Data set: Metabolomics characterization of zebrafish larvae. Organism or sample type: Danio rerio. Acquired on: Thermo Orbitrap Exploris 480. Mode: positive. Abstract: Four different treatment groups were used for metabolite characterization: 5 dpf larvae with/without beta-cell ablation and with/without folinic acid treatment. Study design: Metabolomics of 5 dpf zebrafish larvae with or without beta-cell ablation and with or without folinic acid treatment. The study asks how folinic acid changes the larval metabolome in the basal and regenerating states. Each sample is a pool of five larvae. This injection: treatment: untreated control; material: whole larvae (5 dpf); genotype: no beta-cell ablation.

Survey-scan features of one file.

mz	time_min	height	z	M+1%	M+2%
871.568	3.14	8.5e4	-	-	-
568.479	3.14	8.3e4	-	-	-
283.175	3.15	7.1e5	-	-	-
469.400	3.15	1.6e5	1	28	-
322.097	3.15	1.1e5	-	-	-
748.476	3.15	8.5e4	-	-	-
419.373	3.17	2.3e5	1	27	-
371.228	3.17	9.8e4	-	-	-
680.482	3.17	8.2e4	-	-	-
776.545	3.17	8.1e4	-	-	-
190.064	3.19	3.8e5	-	-	-
678.471	3.19	2.2e5	-	-	-
397.329	3.19	1.8e5	-	-	-
628.195	3.19	1.4e5	-	-	-
870.564	3.19	1.3e5	-	-	-
346.234	3.20	1.0e5	-	-	-
420.405	3.21	1.9e5	1	30	-
305.157	3.21	1.2e5	-	-	-
546.488	3.21	8.4e4	-	-	-
284.207	3.22	1.8e5	-	-	-
87.625	3.22	1.2e5	-	-	-
284.179	3.23	9.9e4	-	-	-
872.580	3.27	1.8e5	1	63	-
257.179	3.27	1.8e5	-	-	-
443.385	3.28	4.3e5	-	-	-
87.625	3.28	1.3e5	-	-	-
116.071	3.28	1.1e5	-	-	-
240.181	3.29	3.9e5	1	11	-
226.165	3.30	2.5e5	-	-	-
270.191	3.30	1.3e5	-	-	-
865.579	3.31	3.5e5	1	32	-
414.358	3.31	2.2e5	-	-	-
706.507	3.31	9.0e4	-	-	-
217.105	3.32	6.7e5	-	-	-
454.389	3.32	3.9e5	1	29	-
261.131	3.32	2.5e5	-	-	-
840.570	3.32	2.0e5	1	45	-
830.557	3.32	1.5e5	1	54	-
444.388	3.32	1.3e5	-	-	-
446.376	3.32	8.1e4	-	-	-
864.575	3.35	6.4e5	-	-	-
899.599	3.35	2.3e5	-	-	-
794.596	3.35	1.7e5	1	50	-
282.117	3.35	1.7e5	-	-	-
177.112	3.35	1.5e5	-	-	-
112.051	3.35	1.3e5	-	-	-
233.079	3.35	1.1e5	-	-	-
458.807	3.35	9.0e4	2	88	-
862.632	3.35	8.0e4	-	-	-
240.152	3.36	3.2e5	-	-	-
762.491	3.37	1.3e5	1	45	-
582.494	3.38	8.9e4	-	-	-
89.071	3.38	8.6e4	-	-	-
664.456	3.40	1.5e5	1	33	-
87.625	3.40	1.5e5	-	-	-
898.596	3.41	3.8e5	-	-	-
746.570	3.41	1.6e5	1	60	-
471.416	3.41	1.4e5	1	28	-
538.468	3.43	1.3e5	1	33	-
817.651	3.43	1.3e5	-	-	-
216.087	3.44	6.6e5	-	-	-
605.551	3.44	2.1e5	1	48	-
776.508	3.44	1.5e5	1	48	-
856.546	3.44	1.2e5	1	57	-
791.563	3.45	4.3e5	1	27	-
800.522	3.45	2.2e5	1	46	-
494.442	3.45	2.1e5	1	33	-
148.039	3.45	1.9e5	-	-	-
746.498	3.45	1.3e5	1	39	-
596.371	3.45	1.2e5	1	41	-
442.389	3.45	1.0e5	-	-	-
433.389	3.46	4.9e5	-	-	-
89.060	3.46	2.8e5	-	-	-
455.371	3.46	8.8e4	-	-	-
203.139	3.46	8.0e4	-	-	-
173.078	3.47	3.7e5	-	-	-
133.086	3.47	1.5e5	-	-	-
882.608	3.47	1.2e5	1	55	-
196.154	3.48	8.3e4	-	-	-
183.149	3.49	1.7e5	-	-	-
434.392	3.51	1.5e5	-	-	-
391.284	3.51	1.4e5	-	-	-
185.038	3.51	1.1e5	-	-	-
482.421	3.51	8.8e4	-	-	-
108.056	3.52	5.5e5	1	8	-
571.359	3.52	4.9e5	-	-	-
638.337	3.52	3.8e5	1	33	-
451.419	3.52	3.0e5	1	19	-
621.311	3.52	3.0e5	1	43	-
464.386	3.52	1.9e5	-	-	-
318.181	3.52	1.4e5	-	-	-
456.405	3.53	7.0e5	1	33	6
590.322	3.53	2.0e5	-	-	-
598.387	3.53	1.5e5	1	34	-
227.175	3.54	1.3e5	-	-	-
244.081	3.55	2.3e5	-	-	-
449.802	3.55	1.7e5	-	-	-
480.345	3.56	6.1e5	1	25	-
572.371	3.56	2.0e5	-	-	-
297.081	3.57	1.2e5	-	-	-
